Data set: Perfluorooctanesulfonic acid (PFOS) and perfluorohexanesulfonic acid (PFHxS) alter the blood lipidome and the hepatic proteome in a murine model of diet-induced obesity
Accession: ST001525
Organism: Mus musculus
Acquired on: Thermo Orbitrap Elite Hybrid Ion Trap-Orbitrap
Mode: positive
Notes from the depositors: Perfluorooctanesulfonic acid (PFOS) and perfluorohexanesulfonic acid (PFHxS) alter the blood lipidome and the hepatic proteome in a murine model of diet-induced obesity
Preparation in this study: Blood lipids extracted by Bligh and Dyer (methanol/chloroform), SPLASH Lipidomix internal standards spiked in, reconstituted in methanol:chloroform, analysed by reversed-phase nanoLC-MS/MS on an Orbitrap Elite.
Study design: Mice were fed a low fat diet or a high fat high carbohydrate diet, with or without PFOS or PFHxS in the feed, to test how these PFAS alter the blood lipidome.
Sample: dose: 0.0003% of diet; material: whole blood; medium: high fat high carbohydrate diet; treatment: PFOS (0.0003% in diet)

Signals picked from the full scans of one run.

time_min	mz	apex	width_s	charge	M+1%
3.69	1186.308	2.9e4	28	1	88
3.69	963.251	2.8e4	22	1	88
3.69	1185.307	2.4e4	25	-	-
3.69	889.232	2.1e4	22	1	85
3.69	577.126	1.6e4	119	1	40
3.69	1259.326	1.4e4	31	1	116
4.13	1072.307	3.2e4	72	1	102
4.73	850.251	3.7e4	72	1	77
5.15	430.888	1.4e4	11	1	11
6.34	430.888	1.4e4	9	1	12
9.52	430.888	1.6e4	10	1	8
9.82	430.888	1.4e4	8	1	8
18.58	393.210	1.5e4	13	1	20
19.36	477.231	1.5e4	16	1	21
19.49	437.236	2.9e4	11	1	17
19.49	432.280	2.8e4	11	1	16
19.49	415.254	1.9e4	11	1	20
19.70	430.888	1.6e4	8	-	-
20.15	521.257	2.8e4	14	1	24
20.15	499.275	1.9e4	16	1	23
20.15	516.301	1.9e4	17	1	23
20.28	476.306	2.3e4	11	1	23
20.28	481.262	1.7e4	11	1	22
20.28	459.280	1.6e4	11	1	16
20.52	430.888	1.7e4	8	1	8
20.86	560.328	4.1e4	17	1	24
20.88	565.283	4.6e4	14	1	23
20.88	543.301	3.9e4	14	1	25
21.00	525.288	1.6e4	12	1	25
21.02	520.333	2.7e4	10	1	26
21.02	503.306	1.8e4	12	1	26
21.52	604.354	9.7e4	13	1	28
21.52	609.309	7.5e4	13	1	27
21.52	587.327	7.1e4	13	1	26
21.62	569.314	2.7e4	12	1	23
21.64	564.359	4.5e4	12	1	24
21.64	547.332	2.8e4	12	1	24
21.80	519.139	8.6e4	1837	-	-
22.00	462.147	4.3e4	1239	-	-
22.02	446.120	7.8e4	1526	-	-
22.07	653.335	4.8e4	16	1	26
22.09	648.380	9.8e4	16	1	28
22.09	631.353	5.7e4	13	1	29
22.12	593.158	2.2e4	1499	1	43
22.14	447.117	4.8e4	1612	1	18
22.14	520.139	2.9e4	1594	-	-
22.14	521.135	1.8e4	1588	-	-
22.21	608.385	4.9e4	10	1	25
22.21	591.359	2.5e4	10	1	27
22.21	613.340	1.7e4	11	1	26
22.59	692.406	6.5e4	14	1	31
22.59	697.361	2.3e4	14	1	33
22.62	675.380	2.6e4	14	1	33
22.73	652.411	3.0e4	14	1	27
23.10	736.432	4.0e4	11	1	38
23.10	741.387	1.8e4	11	1	34
23.10	719.406	1.6e4	11	1	35
23.21	696.437	1.7e4	11	1	28
23.48	383.204	1.4e4	26	1	23
23.55	780.458	1.7e4	13	1	41
23.55	479.278	1.4e4	19	2	47
23.95	501.291	2.7e4	17	2	46
23.95	509.804	2.2e4	17	2	46
23.97	523.272	1.6e4	15	2	49
23.97	412.746	1.6e4	13	2	38
23.97	520.795	1.5e4	17	2	45
23.97	426.215	1.4e4	11	2	27
24.25	523.304	3.6e4	19	2	47
24.25	531.817	2.7e4	19	2	48
24.25	545.286	1.7e4	22	2	53
24.25	542.808	1.6e4	16	2	48
24.25	534.295	1.4e4	19	2	43
24.55	545.317	6.0e4	17	2	52
24.55	553.830	4.1e4	17	2	54
24.55	567.299	2.4e4	19	2	48
24.55	556.308	2.3e4	19	2	62
24.55	564.821	2.2e4	17	2	52
24.61	562.343	1.7e4	17	2	51
24.81	567.330	7.2e4	19	2	53
24.81	575.843	5.8e4	19	2	52
24.81	586.834	3.6e4	19	2	57
24.81	578.321	3.3e4	19	2	53
24.81	584.357	2.9e4	19	2	53
24.81	589.312	2.3e4	19	2	68
25.09	597.856	5.8e4	17	2	55
25.09	600.334	3.6e4	16	2	52
25.09	608.847	3.2e4	17	2	56
25.09	606.370	2.3e4	20	2	62
25.09	611.325	2.3e4	18	2	53
25.11	589.343	7.3e4	17	2	63
25.11	430.888	1.6e4	18	1	9
25.38	611.356	7.0e4	17	2	60
25.41	619.869	5.6e4	17	2	61
25.41	628.383	2.8e4	17	2	59
25.41	622.347	2.6e4	22	2	55
25.43	630.860	3.2e4	22	2	55
25.43	633.338	1.6e4	26	-	-
25.64	633.369	5.7e4	17	2	61
25.64	641.882	4.9e4	17	2	64
25.64	652.873	2.4e4	17	2	63
25.64	650.396	2.3e4	17	2	59
25.64	644.360	2.2e4	17	2	60
25.88	655.382	3.7e4	16	2	62
25.88	672.409	1.6e4	16	2	76
25.88	674.887	1.6e4	16	2	70
25.93	663.896	3.1e4	15	2	66
26.13	677.395	2.3e4	14	2	64
26.13	685.909	1.9e4	14	2	65
27.25	430.888	1.5e4	9	-	-
27.87	413.077	3.7e4	20	1	20
28.46	430.888	1.8e4	7	1	9
30.11	523.114	4.3e4	15	1	30
30.69	684.203	1.4e4	465	1	46
30.74	538.281	1.9e4	43	1	30
30.74	480.278	1.5e4	43	1	28
32.31	536.165	8.1e4	774	-	-
32.31	538.162	1.9e4	752	1	30
32.39	537.165	3.0e4	757	-	-
32.44	610.184	4.7e4	766	1	42
33.24	468.101	1.8e4	373	-	-
33.24	357.072	1.4e4	28	-	-
33.34	467.102	7.4e4	290	-	-
33.45	393.298	7.2e4	57	1	18
33.56	375.214	2.2e4	33	-	-
33.71	462.267	9.2e4	30	1	21
33.71	538.280	2.4e4	30	1	27
33.71	414.269	2.0e4	80	-	-
33.78	437.193	1.5e4	133	-	-
33.78	395.256	1.4e4	29	1	24
33.83	415.051	6.7e4	19	1	17
33.87	360.027	2.6e4	88	-	-
34.03	377.263	1.6e5	42	-	-
34.03	361.025	2.0e4	106	-	-
34.03	353.173	1.7e4	9	1	15
34.07	367.136	1.6e4	13	1	14
34.09	374.113	1.6e4	13	1	18
34.11	375.155	1.8e4	13	-	-
34.24	377.263	1.9e5	23	-	-
34.24	359.028	1.4e5	134	-	-
34.24	463.131	3.7e4	26	1	25
34.24	389.112	1.6e4	34	1	19
34.37	431.276	2.9e4	15	1	20
34.37	355.262	2.1e4	17	1	21
34.37	531.129	1.4e4	14	-	-
34.37	365.170	1.4e4	14	-	-
34.47	412.094	2.1e5	152	-	-
34.47	413.091	9.9e4	158	-	-
34.53	486.113	2.9e5	138	-	-
34.53	554.175	6.0e4	143	1	34
34.57	487.110	1.7e5	113	1	16
34.62	487.092	8.8e4	137	1	24
34.67	415.051	7.2e4	15	-	-
34.67	504.118	2.2e4	12	1	26
34.87	427.186	4.0e5	39	1	19
34.87	405.204	2.5e5	42	1	17
34.89	449.167	2.3e4	24	1	16
35.02	425.157	2.3e4	16	1	20
35.07	415.051	7.1e4	17	1	18
35.14	399.245	1.2e5	73	-	-
35.24	355.262	5.3e4	10	1	15
35.24	431.277	2.5e4	15	1	21
35.34	533.096	2.4e4	16	1	27
35.39	425.157	4.1e4	11	1	18
35.44	427.191	4.2e4	10	-	-
35.50	387.181	1.9e4	12	1	18
35.54	409.163	1.2e5	12	1	17
35.59	559.130	5.6e5	101	1	50
35.64	373.098	7.3e4	116	-	-
36.01	376.259	5.7e6	13	1	25
36.01	398.241	2.2e6	17	1	24
36.01	393.286	8.6e4	13	1	14
36.01	773.491	2.3e4	12	1	40
36.22	561.128	1.4e5	125	-	-
36.27	554.175	3.7e4	83	1	34
36.45	513.230	4.6e4	12	-	-
36.45	411.122	3.6e4	16	1	19
36.45	381.280	1.4e4	104	-	-
36.58	409.176	1.4e6	16	1	21
36.58	387.194	1.3e6	16	1	21
36.72	453.173	1.0e5	14	1	14
36.78	437.193	1.8e5	13	1	22
36.78	415.211	5.5e4	13	1	19
36.87	413.074	1.5e5	48	1	19
36.92	373.256	2.0e4	11	1	14
36.95	560.131	2.4e5	199	-	-
36.95	562.128	3.1e4	129	-	-
36.95	635.128	1.4e4	304	-	-
37.09	539.209	1.1e6	10	1	26
37.09	534.254	2.5e5	8	1	20
37.09	517.228	1.2e5	8	1	18
37.20	359.239	5.5e4	11	1	11
37.20	489.069	3.1e4	61	1	24
37.20	427.118	2.5e4	11	1	24
37.24	599.266	3.1e4	12	1	23
37.55	415.069	1.7e4	85	-	-
37.66	625.245	1.3e5	13	1	22
37.66	620.289	3.1e4	13	1	26
37.66	603.263	1.9e4	13	1	27
37.76	357.277	3.6e4	12	1	18
37.76	415.281	2.2e4	12	1	23
